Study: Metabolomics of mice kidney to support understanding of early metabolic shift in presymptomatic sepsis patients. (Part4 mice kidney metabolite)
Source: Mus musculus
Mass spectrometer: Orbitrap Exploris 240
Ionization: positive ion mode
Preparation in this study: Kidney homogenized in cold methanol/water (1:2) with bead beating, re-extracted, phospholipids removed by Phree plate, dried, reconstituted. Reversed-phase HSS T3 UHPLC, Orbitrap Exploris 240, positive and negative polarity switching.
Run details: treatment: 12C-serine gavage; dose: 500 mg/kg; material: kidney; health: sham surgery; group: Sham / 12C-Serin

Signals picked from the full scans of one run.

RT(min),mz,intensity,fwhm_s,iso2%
3.05,247.129,1.1e6,4,1
3.07,117.959,1.4e6,8,-
3.07,89.964,7.6e5,57,-
3.09,189.123,1.7e6,5,-
3.09,72.081,2.9e5,6,-
3.11,204.087,3.2e5,5,-
3.16,212.113,4.3e5,5,-
3.16,197.065,2.2e5,5,-
3.18,163.060,2.8e5,5,-
3.18,217.068,2.7e5,5,-
3.26,306.160,2.7e5,5,-
3.30,191.103,2.4e5,5,-
3.34,112.050,3.5e5,5,-
3.34,278.117,3.4e5,5,-
3.34,244.093,1.9e5,5,-
3.35,247.129,2.4e5,8,-
3.37,251.106,3.8e5,5,5
3.39,160.133,4.5e5,5,-
3.39,227.086,3.0e5,5,-
3.44,117.959,1.5e6,30,-
3.48,135.969,4.0e5,99,-
3.49,246.145,4.5e5,5,-
3.49,176.972,2.2e5,145,-
3.50,69.045,4.6e5,60,-
3.50,80.049,4.5e5,14,-
3.55,175.108,3.2e5,5,-
3.57,107.070,2.7e5,6,-
3.57,89.060,1.8e5,7,-
3.58,259.165,3.0e5,6,-
3.62,117.959,1.5e6,6,-
3.62,89.964,8.4e5,57,-
3.62,264.873,2.9e5,89,-
3.62,263.889,2.3e5,83,-
3.67,80.049,4.7e5,15,-
3.68,317.193,1.7e5,5,-
3.77,246.145,8.0e5,6,-
3.78,117.959,1.5e6,11,-
3.78,87.044,3.3e5,5,-
3.79,116.107,1.9e5,2,-
3.81,351.159,1.9e5,7,-
3.82,73.969,2.5e5,10,-
3.83,232.027,3.5e5,5,8
3.83,69.070,2.7e5,5,-
3.84,116.107,9.9e5,5,-
3.86,247.140,2.8e5,5,-
3.90,117.959,1.2e6,3,-
3.96,232.129,1.7e5,6,7
3.98,73.969,2.4e5,9,-
3.99,117.959,1.4e6,12,-
4.00,95.153,5.9e5,2,5
4.03,189.123,6.8e5,5,-
4.03,242.089,5.8e5,6,9
4.03,477.391,1.9e5,4,-
4.04,95.153,1.3e6,4,2
4.04,303.119,3.1e5,7,-
4.04,191.103,1.9e5,5,-
4.06,140.152,3.0e5,5,-
4.06,361.172,1.9e5,7,-
4.07,260.172,7.3e5,6,-
4.11,168.065,1.8e6,7,-
4.11,118.086,1.1e6,131,-
4.11,69.045,5.6e5,18,-
4.12,86.096,8.0e5,2,-
4.12,84.044,2.5e5,6,-
4.15,117.959,1.3e6,8,-
4.15,80.049,6.3e5,6,-
4.17,73.969,3.0e5,33,-
4.17,162.956,1.9e5,120,-
4.18,87.100,1.0e6,3,-
4.19,232.027,9.8e5,5,9
4.19,447.203,5.0e5,5,-
4.19,317.116,4.6e5,4,16
4.19,448.210,4.3e5,4,-
4.19,345.225,3.7e5,5,-
4.19,763.311,2.9e5,4,21
4.19,363.121,2.8e5,4,-
4.19,578.297,2.8e5,4,-
4.19,502.130,2.3e5,4,-
4.21,221.095,3.9e5,5,-
4.21,260.161,3.0e5,4,-
4.22,367.144,1.3e6,3,-
4.22,89.964,4.7e5,10,-
4.22,237.090,2.1e5,4,-
4.22,246.079,2.0e5,3,-
4.24,74.096,3.7e5,13,-
4.24,143.081,2.3e5,3,-
4.25,268.140,9.4e5,4,-
4.25,90.055,1.8e5,2,-
4.26,219.134,1.5e6,4,-
4.26,143.118,4.7e5,3,-
4.26,126.091,2.7e5,3,-
4.26,343.161,1.7e5,5,-
4.27,90.055,4.9e5,3,-
4.27,132.065,2.1e5,5,-
4.27,355.173,1.9e5,3,-
4.28,138.043,1.3e6,4,-
4.28,175.002,8.2e5,5,-
4.28,236.971,5.2e5,4,-
4.28,373.009,2.9e5,3,-
4.28,148.977,1.7e5,54,-
4.29,117.959,1.2e6,17,-
4.29,208.640,5.3e5,3,-
4.29,232.129,4.7e5,3,-
4.29,84.044,2.5e5,10,-
4.33,335.006,5.1e5,4,41
4.33,104.107,2.5e5,12,-
4.34,299.119,9.0e5,3,-
4.34,181.026,3.6e5,3,-
4.35,89.964,3.7e5,4,-
4.35,354.115,1.9e5,4,-
4.36,84.044,2.4e5,4,-
4.37,139.050,7.6e5,3,-
4.37,121.040,4.9e5,3,-
4.37,152.107,4.4e5,7,-
4.37,146.118,4.0e5,10,-
4.37,273.108,2.4e5,3,-
4.39,262.129,1.8e6,3,-
4.39,112.050,8.3e5,4,-
4.39,206.048,4.5e5,4,-
4.39,208.072,2.5e5,2,-
4.39,200.128,2.4e5,3,-
4.39,248.064,2.4e5,2,-
4.40,403.230,1.2e6,3,-
4.40,246.145,1.0e6,3,-
4.40,189.073,9.5e5,6,-
4.40,264.101,6.3e5,3,-
4.40,167.091,5.2e5,10,-
4.40,134.027,3.5e5,4,-
4.40,228.134,3.2e5,3,-
4.40,229.118,3.1e5,3,-
4.40,231.134,2.4e5,3,-
4.40,355.173,1.8e5,3,-
4.41,318.120,9.6e5,3,-
4.41,123.044,9.1e5,3,-
4.41,147.044,6.4e5,3,-
4.41,282.006,4.7e5,4,-
4.41,119.049,4.6e5,3,-
4.41,404.250,4.5e5,3,-
4.41,204.063,3.7e5,3,-
4.41,217.118,3.2e5,5,-
4.41,269.113,3.2e5,3,-
4.42,387.217,2.3e5,2,-
4.42,319.161,2.2e5,3,-
4.42,289.151,2.2e5,2,-
4.42,104.107,2.1e5,70,-
4.43,205.118,4.3e5,3,-
4.43,187.108,2.5e5,3,-
4.44,230.125,8.8e5,3,-
4.44,207.080,4.6e5,3,-
4.44,233.113,4.3e5,4,-
4.44,96.044,2.9e5,10,-
4.44,279.677,2.6e5,3,-
4.46,239.248,3.9e5,3,-
4.46,104.053,3.6e5,3,-
4.46,258.181,2.9e5,3,-
4.47,269.161,1.5e6,3,-
4.47,221.095,1.5e6,3,-
4.47,508.796,1.1e6,3,-
4.47,310.176,9.8e5,3,-
4.47,258.108,7.2e5,2,-
4.47,126.066,5.9e5,2,-
4.47,318.177,2.2e5,3,-
4.48,69.045,5.0e5,30,-
4.48,204.087,2.1e5,3,-
4.48,260.149,2.1e5,3,-
4.49,301.151,5.4e5,2,-
4.49,74.060,2.7e5,18,-
4.49,260.197,2.4e5,4,-
4.49,388.255,2.0e5,3,-
4.50,304.150,4.8e5,4,-
4.50,295.129,1.9e5,2,-
4.50,231.084,1.9e5,3,-
4.50,383.198,1.7e5,3,-
4.51,306.155,1.5e6,3,-
4.51,279.101,3.3e5,3,-
4.51,420.197,3.0e5,3,-
4.51,331.234,2.6e5,3,-
4.51,102.091,2.3e5,3,-
4.51,289.151,1.8e5,3,-
4.51,275.160,1.8e5,3,-
4.53,261.144,1.8e6,3,-
4.54,326.182,4.2e5,3,-
4.55,247.129,1.4e6,3,-
4.55,187.108,1.2e6,3,-
4.55,276.101,9.3e5,3,-
4.55,431.262,4.7e5,3,-
4.55,245.150,2.6e5,2,-
4.55,381.159,2.2e5,3,-
4.55,389.240,2.1e5,3,-
4.55,319.161,1.8e5,3,-
4.56,631.123,1.5e6,3,-
4.56,384.551,7.1e5,3,-
4.56,175.023,6.8e5,3,-
4.56,252.965,3.0e5,3,-
4.56,154.025,2.8e5,3,-
4.56,358.994,2.0e5,3,-
4.56,262.153,1.8e5,3,-
4.57,345.177,3.7e5,3,-
4.57,262.140,3.4e5,5,-
4.58,269.097,4.3e5,2,-
